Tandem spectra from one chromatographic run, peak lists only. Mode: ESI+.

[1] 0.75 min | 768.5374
peak	peak_mz	abundance
1	376.2605	999
2	393.2866	590
3	751.5106	88
4	768.5402	181

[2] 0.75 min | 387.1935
peak	peak_mz	abundance
1	83.0509	28
2	175.0153	480
3	227.0459	26
4	231.0786	66
5	275.0680	105
6	331.1304	999
7	387.1928	757

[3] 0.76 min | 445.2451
peak	peak_mz	abundance
1	59.0644	229
2	116.9667	33
3	195.0399	39
4	445.2455	999

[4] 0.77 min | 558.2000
peak	peak_mz	abundance
1	239.0685	59
2	298.0226	22
3	400.0333	77
4	446.0698	270
5	502.1429	964
6	558.2052	999

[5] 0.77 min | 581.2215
peak	peak_mz	abundance
1	116.9690	126
2	134.9787	22
3	195.0359	999
4	581.2209	479

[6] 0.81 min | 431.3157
peak	peak_mz	abundance
1	116.9691	201
2	134.9785	83
3	152.9881	43
4	159.1203	21
5	177.1287	24
6	195.0358	709
7	237.0831	999
8	245.1566	32
9	269.1810	28
10	297.2204	26
11	315.1275	44
12	367.3051	49
13	371.1970	95
14	377.2800	50
15	395.2929	171
16	413.0944	47
17	413.3033	121
18	431.3129	811

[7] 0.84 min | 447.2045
peak	peak_mz	abundance
1	59.0681	16
2	165.0328	117
3	241.0579	11
4	261.1298	23
5	297.1331	18
6	353.1846	204
7	391.1416	85
8	405.9413	43
9	429.0224	44
10	447.2036	999

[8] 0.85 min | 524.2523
peak	peak_mz	abundance
1	331.1309	130
2	339.0388	28
3	377.0941	66
4	387.1901	100
5	395.1039	134
6	433.1551	123
7	451.1643	999
8	507.2269	51
9	524.2563	77

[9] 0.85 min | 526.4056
peak	peak_mz	abundance
1	84.0572	20
2	249.1883	23
3	331.1273	60
4	332.1352	100
5	332.1531	27
6	333.1359	120
7	341.0375	27
8	363.2464	28
9	379.0948	71
10	388.2014	58
11	389.2063	221
12	396.1067	102
13	397.1049	212
14	405.9482	30
15	406.2439	59
16	450.7523	47
17	452.1709	333
18	453.1710	999
19	485.1633	48
20	491.3653	81
21	509.2296	207
22	509.3875	33

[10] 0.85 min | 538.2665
peak	peak_mz	abundance
1	175.0167	23
2	195.0320	74
3	275.0658	44
4	313.1166	31
5	331.1301	280
6	339.0441	73
7	387.1927	235
8	395.1008	361
9	433.1557	148
10	451.1664	999
11	493.2120	405
12	538.2684	811

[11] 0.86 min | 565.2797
peak	peak_mz	abundance
1	59.0641	53
2	116.9684	40
3	195.0359	259
4	268.9536	38
5	311.0000	59
6	329.0069	141
7	353.0453	30
8	371.0524	999
9	509.2224	128
10	565.2808	487

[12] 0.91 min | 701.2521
peak	peak_mz	abundance
1	116.9681	67
2	195.0349	672
3	451.1648	79
4	645.1939	135
5	701.2556	999

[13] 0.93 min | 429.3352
peak	peak_mz	abundance
1	59.0636	221
2	83.0559	25
3	195.0330	94
4	195.0453	155
5	227.0449	63
6	235.0680	85
7	309.1751	49
8	313.1198	823
9	369.1833	999
10	371.0596	241

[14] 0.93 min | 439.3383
peak	peak_mz	abundance
1	149.0257	229
2	175.1500	50
3	203.1404	213
4	232.9826	229
5	303.2313	326
6	320.1168	134
7	321.2383	134
8	337.2018	69
9	348.1860	280
10	375.3207	72
11	378.9724	219
12	385.3125	404
13	403.3182	736
14	403.3418	226
15	421.3275	999
16	439.3346	432

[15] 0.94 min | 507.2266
peak	peak_mz	abundance
1	331.1258	351
2	331.1523	40
3	361.9447	124
4	387.2045	300
5	395.0984	347
6	433.1457	363
7	451.1613	999
8	489.1060	96

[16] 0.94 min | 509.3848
peak	peak_mz	abundance
1	195.0367	72
2	314.3157	30
3	337.0246	269
4	391.8450	33
5	393.0851	999
6	447.3166	27
7	449.0056	63
8	449.1229	72
9	449.1480	838
10	456.3535	59
11	474.3623	74
12	509.3781	149

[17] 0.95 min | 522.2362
peak	peak_mz	abundance
1	195.0374	24
2	337.0277	104
3	393.0880	281
4	443.9904	54
5	449.1498	999
6	505.2282	159

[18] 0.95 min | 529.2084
peak	peak_mz	abundance
1	409.1737	225
2	473.1452	999
3	529.2099	335

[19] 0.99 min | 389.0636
peak	peak_mz	abundance
1	116.9684	397
2	134.9778	42
3	152.9891	22
4	195.0358	999
5	371.0554	150
6	389.0645	63

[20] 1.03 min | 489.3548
peak	peak_mz	abundance
1	195.0325	32
2	429.0152	31
3	429.2329	47
4	471.3602	66
5	489.3518	999

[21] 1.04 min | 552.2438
peak	peak_mz	abundance
1	116.9683	139
2	195.0356	999
3	358.2162	628
4	552.2443	245

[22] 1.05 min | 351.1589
peak	peak_mz	abundance
1	133.0263	78
2	193.0629	524
3	218.0731	44
4	221.0968	129
5	231.0894	68
6	233.0667	44
7	233.0761	69
8	233.0844	172
9	259.0779	169
10	277.0864	999
11	295.0945	52
12	351.1565	126

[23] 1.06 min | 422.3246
peak	peak_mz	abundance
1	85.0291	37
2	107.0845	25
3	157.0450	20
4	175.0167	47
5	293.0345	68
6	340.2314	15
7	349.0972	360
8	405.1599	381
9	422.3234	999

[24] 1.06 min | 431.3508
peak	peak_mz	abundance
1	116.9682	291
2	134.9794	61
3	195.0366	663
4	237.0832	999
5	237.1391	31
6	293.1749	26
7	315.1352	27
8	371.2041	49
9	387.2464	25
10	413.3465	62

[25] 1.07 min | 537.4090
peak	peak_mz	abundance
1	116.9683	66
2	195.0377	999
3	195.0590	22
4	243.0415	24
5	477.2939	204
6	501.3948	52
7	520.2821	71
8	537.4133	270

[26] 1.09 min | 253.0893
peak	peak_mz	abundance
1	59.0636	408
2	88.9389	50
3	114.9520	37
4	116.9682	999
5	134.9764	53
6	195.0357	967
7	253.0866	112

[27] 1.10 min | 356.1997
peak	peak_mz	abundance
1	58.0673	107
2	58.0727	55
3	129.0732	82
4	227.0461	311
5	283.1093	405
6	339.1734	463
7	356.2004	999

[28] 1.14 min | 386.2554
peak	peak_mz	abundance
1	57.0750	224
2	59.0777	33
3	133.1030	49
4	165.0885	272
5	179.1085	170
6	183.1002	115
7	215.1404	62
8	225.1070	254
9	266.1474	276
10	281.1715	391
11	309.1870	298
12	351.2111	159
13	386.2559	999

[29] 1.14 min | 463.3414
peak	peak_mz	abundance
1	73.0625	28
2	116.9674	36
3	195.0312	324
4	227.0275	150
5	444.9808	210
6	445.3327	140
7	463.3439	999

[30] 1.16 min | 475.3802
peak	peak_mz	abundance
1	116.9625	59
2	116.9758	298
3	118.0876	518
4	126.1004	62
5	134.9775	256
6	195.0372	999
7	195.0497	256
8	196.0458	770
9	197.0376	386
10	256.9654	294
11	277.2764	92
12	341.2830	102
13	414.9499	785
14	439.3597	769
15	457.3663	392
16	473.7035	359
17	475.3797	240

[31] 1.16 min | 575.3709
peak	peak_mz	abundance
1	84.0811	17
2	127.1223	193
3	149.0236	70
4	150.0353	28
5	195.0355	63
6	217.0175	20
7	217.0481	7
8	279.1729	23
9	280.1636	53
10	291.0830	16
11	393.0809	27
12	433.1571	28
13	517.3029	21
14	557.3746	182
15	575.3713	999

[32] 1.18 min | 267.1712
peak	peak_mz	abundance
1	80.9748	36
2	98.9855	999
3	121.1019	44
4	155.0460	182
5	184.1240	41
6	211.1064	42
7	225.1253	45
8	249.1858	31
9	267.1675	437

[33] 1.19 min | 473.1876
peak	peak_mz	abundance
1	116.9682	193
2	134.9772	32
3	195.0370	999
4	279.0948	52

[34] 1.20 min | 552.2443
peak	peak_mz	abundance
1	116.9682	174
2	134.9806	41
3	184.0724	27
4	195.0358	999
5	358.2150	719
6	492.9649	22
7	494.3262	67
8	552.2452	246

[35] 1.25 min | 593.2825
peak	peak_mz	abundance
1	116.9664	142
2	134.9790	37
3	195.0352	999
4	204.0406	55
5	399.2529	146
6	477.2454	42
7	533.2784	114
8	559.3964	34
9	576.2363	175
10	593.2849	856

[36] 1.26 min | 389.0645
peak	peak_mz	abundance
1	116.9689	418
2	134.9784	48
3	152.9877	22
4	195.0359	999
5	329.0102	21
6	371.0543	157
7	389.0673	41

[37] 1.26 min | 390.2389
peak	peak_mz	abundance
1	57.0738	21
2	116.9683	522
3	117.9709	172
4	134.9776	67
5	135.9832	28
6	152.9889	39
7	195.0360	999
8	196.0392	919
9	306.1786	106
10	330.0117	58
11	355.2408	21
12	371.0527	37
13	372.0575	420
14	390.2381	496

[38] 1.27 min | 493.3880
peak	peak_mz	abundance
1	116.9667	51
2	439.3663	99
3	457.3645	101
4	475.3795	206
5	493.3857	999

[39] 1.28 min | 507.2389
peak	peak_mz	abundance
1	59.0631	299
2	59.0693	176
3	116.9644	71
4	161.0323	28
5	195.0352	199
6	447.1771	93
7	507.2348	999

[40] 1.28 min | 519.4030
peak	peak_mz	abundance
1	69.0844	67
2	104.1073	62
3	184.0737	192
4	195.0500	28
5	209.1525	58
6	369.2886	39
7	389.3310	40
8	393.0864	40
9	405.2910	163
10	449.1450	86
11	501.4124	271
12	519.3994	999

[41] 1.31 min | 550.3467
peak	peak_mz	abundance
1	104.1089	29
2	161.0179	128
3	184.0679	30
4	184.0789	15
5	185.0755	30
6	186.0824	20
7	195.0382	31
8	203.0069	43
9	367.2914	57
10	447.2383	16
11	473.2844	65
12	483.2441	90
13	491.2761	310
14	550.3470	999

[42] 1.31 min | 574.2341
peak	peak_mz	abundance
1	83.0501	15
2	135.0199	40
3	147.0193	43
4	147.0826	5
5	150.0346	11
6	161.9941	6
7	176.0115	127
8	204.0407	152
9	211.0502	16
10	215.0846	10
11	228.0406	11
12	274.0737	7
13	274.0890	11
14	290.0859	34
15	304.1085	8
16	322.0246	8
17	322.1050	12
18	323.1761	28
19	353.1877	37
20	368.0667	225
21	368.0996	13
22	542.2066	20
23	572.4025	16
24	574.2332	999

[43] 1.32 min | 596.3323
peak	peak_mz	abundance
1	124.9992	29
2	166.0698	24
3	184.0730	578
4	195.0372	26
5	244.0280	47
6	259.0125	37
7	353.1807	22
8	353.1953	26
9	550.1686	125
10	594.3442	74
11	596.3328	999

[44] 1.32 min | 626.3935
peak	peak_mz	abundance
1	104.1086	52
2	104.1225	30
3	184.0739	70
4	523.1898	73
5	550.3335	121
6	564.2545	28
7	566.3098	123
8	568.3410	999

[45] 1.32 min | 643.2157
peak	peak_mz	abundance
1	104.1113	30
2	116.9693	133
3	195.0372	999
4	343.2010	41
5	471.1601	32
6	582.2877	59
7	583.2953	141

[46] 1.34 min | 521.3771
peak	peak_mz	abundance
1	86.0978	44
2	104.1080	202
3	105.1114	57
4	125.0000	79
5	184.0731	999
6	185.0756	311
7	258.1079	26
8	338.2750	34
9	444.2568	21
10	503.3320	373
11	519.6937	44

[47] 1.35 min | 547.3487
peak	peak_mz	abundance
1	86.0961	6
2	87.1093	31
3	104.1083	55
4	124.9994	16
5	184.0733	210
6	184.0878	46
7	185.0749	67
8	185.0899	17
9	186.0793	174
10	427.0056	92
11	429.2379	9
12	467.2521	18
13	469.1689	46
14	487.0469	46
15	529.3630	106
16	547.3458	999

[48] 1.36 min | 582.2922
peak	peak_mz	abundance
1	104.1082	61
2	184.0885	22
3	297.1916	11
4	343.1951	98
5	388.2394	31
6	523.2167	148
7	523.2368	22
8	582.2941	999

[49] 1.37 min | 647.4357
peak	peak_mz	abundance
1	104.1099	219
2	195.0338	105
3	215.1012	37
4	217.0178	98
5	296.0667	29
6	439.1875	52
7	550.3032	293
8	587.1723	81
9	647.4374	999

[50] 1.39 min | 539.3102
peak	peak_mz	abundance
1	60.0843	7
2	86.0994	9
3	104.1081	93
4	162.9451	23
5	184.0730	17
6	195.0392	10
7	240.1003	21
8	319.1968	72
9	337.2065	11
10	337.2687	32
11	371.0605	18
12	371.0819	6
13	439.1919	24
14	443.1776	12
15	443.2495	9
16	443.2809	6
17	455.1879	84
18	457.2047	6
19	499.2014	10
20	499.2228	10
21	502.2572	10
22	502.2755	6
23	502.3276	135
24	503.4176	10
25	509.7741	44
26	521.4124	10
27	537.6128	8
28	539.3143	999

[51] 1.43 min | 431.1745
peak	peak_mz	abundance
1	57.0723	8
2	116.9687	78
3	134.9798	16
4	147.0233	9
5	147.1156	22
6	161.0387	12
7	163.0547	12
8	177.0295	10
9	195.0358	246
10	195.0563	12
11	205.0407	15
12	213.1602	7
13	215.1420	26
14	223.0515	103
15	225.0069	12
16	237.0826	360
17	241.0612	16
18	243.0176	47
19	243.1792	12
20	271.2046	38
21	279.1145	52
22	297.1223	9
23	319.0508	66
24	335.1804	49
25	353.1842	9
26	375.1128	182
27	431.1746	999

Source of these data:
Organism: Homo sapiens
This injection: method: QTOF positive mode; material: plasma
Study: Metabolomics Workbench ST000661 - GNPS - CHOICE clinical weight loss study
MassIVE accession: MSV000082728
